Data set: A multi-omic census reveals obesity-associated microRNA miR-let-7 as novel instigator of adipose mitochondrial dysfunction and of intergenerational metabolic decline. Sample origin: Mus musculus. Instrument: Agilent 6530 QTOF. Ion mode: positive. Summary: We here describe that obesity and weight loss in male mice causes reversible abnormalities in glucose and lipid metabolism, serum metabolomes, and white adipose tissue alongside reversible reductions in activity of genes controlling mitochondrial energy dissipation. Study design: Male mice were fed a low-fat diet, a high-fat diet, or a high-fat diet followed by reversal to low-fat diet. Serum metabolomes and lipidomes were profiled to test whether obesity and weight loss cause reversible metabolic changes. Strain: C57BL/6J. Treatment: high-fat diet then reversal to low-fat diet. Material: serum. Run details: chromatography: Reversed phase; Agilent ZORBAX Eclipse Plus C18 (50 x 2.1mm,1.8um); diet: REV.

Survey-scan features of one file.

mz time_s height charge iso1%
241.154 106 2.7e3 - -
158.963 106 2.5e3 - -
81.521 106 1.9e3 - -
198.094 106 7.3e2 - -
742.198 106 7.0e2 - -
130.008 107 2.1e3 - -
344.136 107 1.4e3 - -
153.042 107 7.6e2 - -
188.091 107 1.4e3 - -
184.982 107 8.5e2 - -
223.988 107 7.6e2 - -
139.966 108 7.2e2 - -
221.998 108 9.3e2 - -
321.060 108 7.5e2 - -
174.124 109 2.9e3 - -
304.046 109 2.5e3 1 28
435.142 109 2.1e3 - -
303.006 109 1.6e3 - -
176.066 109 1.5e3 - -
55.019 109 1.5e3 - -
326.032 109 1.3e3 - -
405.180 109 1.1e3 - -
69.070 109 9.9e2 - -
441.141 109 7.6e2 - -
154.083 109 4.1e3 1 18
392.111 109 2.0e3 - -
414.093 109 1.5e3 - -
427.164 109 1.3e3 - -
419.170 109 1.2e3 - -
434.132 109 7.9e2 - -
243.981 109 7.1e2 - -
379.046 109 4.0e3 1 16
141.016 109 3.7e3 - -
255.002 109 3.5e3 - -
288.076 109 2.6e3 - -
119.035 109 2.6e3 - -
392.115 109 2.2e3 - -
73.029 109 1.7e3 - -
353.088 109 1.4e3 - -
406.102 109 9.8e2 - -
323.108 109 7.4e2 - -
156.981 110 2.2e3 - -
353.020 110 1.5e3 - -
408.003 110 1.1e3 - -
312.962 110 9.8e2 - -
257.005 110 9.1e2 - -
115.074 110 8.7e2 - -
428.083 110 7.6e2 - -
322.108 110 4.1e3 - -
198.007 110 2.5e3 - -
289.972 110 2.1e3 - -
393.033 110 2.0e3 - -
259.029 110 1.9e3 - -
353.015 110 1.8e3 - -
182.030 110 1.4e3 - -
211.984 110 1.2e3 - -
212.982 110 1.1e3 - -
337.042 110 8.9e2 - -
419.314 110 8.8e2 - -
263.025 110 7.7e2 - -
147.108 110 1.4e3 - -
184.982 110 8.8e2 - -
111.017 110 8.2e2 - -
215.984 111 1.3e3 - -
441.084 111 1.2e3 - -
103.039 111 1.2e3 - -
215.098 111 7.1e2 - -
230.982 111 7.2e2 - -
186.077 111 9.2e2 - -
337.047 111 7.9e2 - -
230.024 112 2.6e3 - -
188.998 112 2.0e3 - -
131.930 112 1.7e3 - -
238.981 112 9.4e2 - -
262.126 112 9.2e2 - -
76.041 112 8.3e2 - -
245.161 112 3.9e3 - -
169.057 112 2.8e3 - -
81.521 112 1.7e3 - -
101.078 112 1.1e3 - -
456.232 112 1.1e3 - -
163.056 112 8.9e2 - -
323.057 112 7.0e2 - -
289.033 112 7.0e2 - -
147.077 112 3.5e3 - -
348.141 112 1.6e3 - -
134.102 112 1.5e3 - -
262.036 112 1.4e3 - -
129.066 112 1.3e3 - -
90.055 113 2.7e3 - -
292.121 113 9.9e2 - -
230.157 113 9.1e2 - -
179.991 113 9.0e2 - -
142.958 113 8.1e2 - -
90.508 113 7.6e2 - -
361.137 113 4.3e3 1 24
154.049 113 3.0e3 - -
316.137 113 3.0e3 1 17
224.128 113 1.3e3 - -
176.029 113 9.9e2 - -
110.010 113 8.9e2 - -
200.091 113 7.9e2 - -
86.060 113 7.3e2 - -
123.053 113 9.2e2 - -
191.119 113 7.3e2 - -
167.015 113 7.2e2 - -
147.108 114 1.4e3 - -
119.088 114 1.1e3 - -
109.075 114 9.3e2 - -
277.143 114 9.2e2 - -
147.023 114 1.1e3 - -
194.117 114 1.0e3 - -
365.072 114 8.8e2 - -
133.927 114 8.0e2 - -
183.985 114 6.9e2 - -
231.072 114 1.0e3 - -
69.034 114 1.0e3 - -
351.090 115 3.9e3 - -
105.055 115 3.4e3 - -
189.008 115 2.2e3 - -
164.992 115 9.3e2 - -
215.017 115 8.9e2 - -
241.026 115 3.7e3 1 19
262.019 115 2.9e3 - -
61.008 115 2.7e3 - -
43.018 115 1.9e3 - -
253.062 115 1.2e3 - -
105.013 115 1.1e3 - -
359.089 115 1.0e3 - -
366.060 115 9.4e2 - -
237.087 115 8.9e2 - -
124.989 115 7.5e2 - -
117.056 115 7.2e2 - -
203.972 115 6.9e2 - -
247.049 115 4.2e3 - -
285.003 115 1.4e3 - -
185.042 115 1.4e3 - -
174.954 115 1.1e3 - -
263.023 115 1.1e3 - -
188.049 115 9.4e2 - -
181.986 115 7.6e2 - -
275.048 116 1.6e3 - -
263.072 116 1.2e3 - -
72.937 116 1.0e3 - -
293.050 116 9.6e2 - -
173.025 116 8.4e2 - -
113.964 116 2.4e3 - -
184.028 116 1.6e3 - -
200.088 116 1.6e3 - -
309.074 116 7.9e2 - -
195.995 116 7.7e2 - -
165.053 116 7.5e2 - -
175.018 116 2.4e3 - -
126.021 117 1.2e3 - -
133.006 117 8.9e2 - -
135.002 117 8.7e2 - -
203.977 117 7.8e2 - -
198.075 117 2.5e3 - -
110.011 117 9.0e2 - -
174.957 117 8.7e2 - -
419.310 117 7.4e2 - -
158.079 117 1.6e3 - -
139.963 117 9.0e2 - -
290.082 118 1.3e3 - -
183.084 118 7.3e2 - -
216.053 118 1.8e3 - -
317.117 118 1.5e3 - -
288.072 118 8.5e2 - -
470.192 118 1.2e3 - -
156.042 118 1.0e3 - -
448.210 119 2.3e3 - -
353.094 119 1.5e3 - -
363.121 119 1.1e3 - -
440.233 119 9.9e2 - -
87.176 119 9.7e2 - -
263.076 119 9.2e2 - -
342.168 119 7.5e2 - -
154.083 119 3.7e3 1 14
203.052 119 2.8e3 - -
418.250 119 1.7e3 - -
432.239 119 1.5e3 - -
301.140 119 1.2e3 - -
175.117 119 1.1e3 - -
151.034 119 8.2e2 - -
232.027 119 2.4e3 - -
159.025 119 8.3e2 - -
186.076 119 7.2e2 - -
176.066 120 3.6e3 - -
504.259 120 1.3e3 - -
349.107 120 8.9e2 - -
333.163 120 7.7e2 - -
193.097 120 2.8e3 - -
251.064 120 2.7e3 - -
113.035 121 2.0e3 - -
99.044 121 9.4e2 - -
127.037 121 8.7e2 - -
130.048 121 1.0e3 - -
151.039 121 8.4e2 - -
428.079 122 3.4e3 - -
117.055 122 1.2e3 - -
314.134 122 1.4e3 - -
147.111 122 1.1e3 - -
116.976 122 1.1e3 - -
223.992 122 9.1e2 - -
316.138 123 3.4e3 1 17
154.968 123 9.4e2 - -
295.158 123 3.6e3 1 22
158.962 123 2.5e3 1 19
234.134 123 1.1e3 - -
90.508 123 7.6e2 - -
223.069 123 1.7e3 - -
167.012 123 1.3e3 - -
174.955 123 1.0e3 - -
162.110 123 1.0e3 - -
142.957 123 9.2e2 - -
195.996 123 9.2e2 - -
130.966 123 8.2e2 - -
144.061 124 1.0e3 - -
224.127 124 1.0e3 - -
136.050 124 2.6e3 - -
186.074 124 1.7e3 - -
196.095 124 1.5e3 - -
110.010 124 1.3e3 - -
277.147 124 1.2e3 - -
959.964 124 8.1e2 - -
136.055 124 2.3e3 - -
147.074 125 1.8e3 - -
184.055 125 1.2e3 - -
299.058 125 1.1e3 - -
216.047 125 9.9e2 - -
130.045 125 9.6e2 - -
277.143 125 8.8e2 - -
329.009 125 2.2e3 - -
419.315 125 8.3e2 - -
273.157 125 2.1e3 - -
274.129 125 1.8e3 - -
241.024 125 1.8e3 - -
200.001 126 2.3e3 - -
149.020 126 2.0e3 - -
233.061 126 2.0e3 - -
335.026 126 1.6e3 - -
59.052 126 1.5e3 - -
127.038 126 1.5e3 - -
189.005 126 1.2e3 - -
105.054 126 1.0e3 - -
225.000 126 7.8e2 - -
87.045 126 3.3e3 - -
172.957 126 2.3e3 - -
247.047 126 8.3e2 - -
277.092 126 8.0e2 - -
85.028 126 7.0e2 - -
306.079 126 3.3e3 - -
185.039 126 1.1e3 - -
147.107 126 9.9e2 - -
102.049 126 7.9e2 - -
124.088 126 7.5e2 - -
306.083 127 4.3e3 - -
322.048 127 1.2e3 - -
195.993 127 8.2e2 - -
289.070 127 1.4e3 - -
215.018 127 7.0e2 - -
191.023 127 1.1e3 - -
123.053 127 8.1e2 - -
198.000 127 7.5e2 - -
574.162 128 1.3e3 - -
183.985 128 7.5e2 - -
243.095 128 3.4e3 - -
443.127 128 3.1e3 1 29
313.045 128 1.3e3 - -
308.048 128 1.3e3 - -
511.175 128 1.2e3 - -
353.042 129 9.8e2 - -
130.966 129 8.2e2 - -
156.040 129 7.4e2 - -
358.985 129 7.4e2 - -
159.026 129 2.2e3 - -
408.149 129 4.1e3 1 25
309.046 129 1.1e3 - -
367.148 129 1.1e3 - -
130.042 129 9.8e2 - -
389.132 129 8.3e2 - -
193.099 129 7.2e2 - -
369.018 130 1.3e3 - -
374.165 130 8.7e2 - -
404.129 130 2.7e3 1 26
382.148 130 8.1e2 - -
234.133 131 2.0e3 - -
88.508 131 7.1e2 - -
130.045 131 1.1e3 - -
257.965 131 7.1e2 - -
135.004 132 8.2e2 - -
158.963 132 3.2e3 - -
147.054 132 3.0e3 - -
142.960 132 9.6e2 - -
224.128 133 1.3e3 - -
182.082 133 1.3e3 - -
159.012 133 1.0e3 - -
128.069 133 7.7e2 - -
326.086 133 8.3e2 - -
136.051 134 2.8e3 - -
149.018 134 2.4e3 - -
127.039 134 1.4e3 - -
216.043 134 1.3e3 - -
110.009 134 1.1e3 - -
186.074 134 9.2e2 - -
139.966 134 8.6e2 - -
224.999 134 8.0e2 - -
241.026 134 7.9e2 - -
233.058 135 1.2e3 - -
188.050 135 1.2e3 - -
181.990 135 1.1e3 - -
195.994 135 1.0e3 - -
199.997 135 9.2e2 - -
69.035 135 9.0e2 - -
183.985 135 7.2e2 - -
139.963 135 1.0e3 - -
174.954 135 9.7e2 - -
216.046 135 1.3e3 - -
189.007 135 1.2e3 - -
240.121 135 1.2e3 - -
151.039 135 9.7e2 - -
183.990 135 7.4e2 - -
159.061 136 1.2e3 - -
186.077 136 9.8e2 - -
419.319 136 7.0e2 - -
159.065 136 1.2e3 - -
263.077 136 7.7e2 - -
205.053 136 7.6e2 - -
140.960 136 7.2e2 - -
85.029 136 1.2e3 - -
223.988 136 9.9e2 - -
60.045 136 7.8e2 - -
207.985 137 7.6e2 - -
144.059 137 8.1e2 - -
167.014 137 1.4e3 - -
129.054 138 1.7e3 - -
110.011 138 1.3e3 - -
130.046 138 1.2e3 - -
307.068 138 8.7e2 - -
185.040 138 7.9e2 - -
129.057 138 1.3e3 - -
276.144 138 1.1e3 - -
223.994 138 9.1e2 - -
144.061 138 8.7e2 - -
197.997 138 6.9e2 - -
135.101 139 2.0e3 - -
156.045 139 1.1e3 - -
131.930 139 1.2e3 - -
117.091 139 9.5e2 - -
123.057 139 6.9e2 - -
157.085 139 1.2e3 - -
186.074 139 9.3e2 - -
172.096 139 7.7e2 - -
419.313 140 8.2e2 - -
370.158 140 3.6e3 1 16
464.081 140 3.4e3 1 21
243.135 140 2.0e3 - -
162.113 140 9.7e2 - -
924.012 140 1.6e3 - -
215.140 140 7.7e2 - -
154.967 141 1.3e3 - -
222.097 141 9.5e2 - -
221.093 141 3.3e3 - -
153.055 141 8.1e2 - -
61.038 141 1.1e3 - -
184.061 141 1.1e3 - -
146.072 141 8.9e2 - -
144.101 141 1.2e3 - -
274.127 142 2.6e3 - -
252.146 142 8.0e2 - -
174.954 142 7.5e2 - -
167.012 142 1.6e3 - -
140.960 142 8.5e2 - -
441.297 142 7.6e2 - -
924.014 143 1.6e3 - -
268.106 143 9.2e2 - -
183.988 143 8.5e2 - -
181.986 143 8.3e2 - -
233.061 143 2.4e3 - -
924.019 143 1.6e3 - -
174.956 143 1.0e3 - -
149.018 143 2.4e3 - -
216.045 143 1.9e3 - -
175.019 143 1.2e3 - -
199.997 143 1.0e3 - -
189.011 143 1.0e3 - -
203.053 144 2.0e3 - -
200.000 144 9.9e2 - -
224.999 144 8.5e2 - -
262.011 144 7.4e2 - -
419.317 144 7.6e2 - -
241.027 144 7.1e2 - -
162.110 144 7.8e2 - -
262.164 144 6.9e2 - -
113.962 145 9.4e2 - -
349.111 145 8.4e2 - -
167.013 146 1.2e3 - -
186.076 146 9.0e2 - -
207.984 146 7.2e2 - -
160.077 146 2.3e3 - -
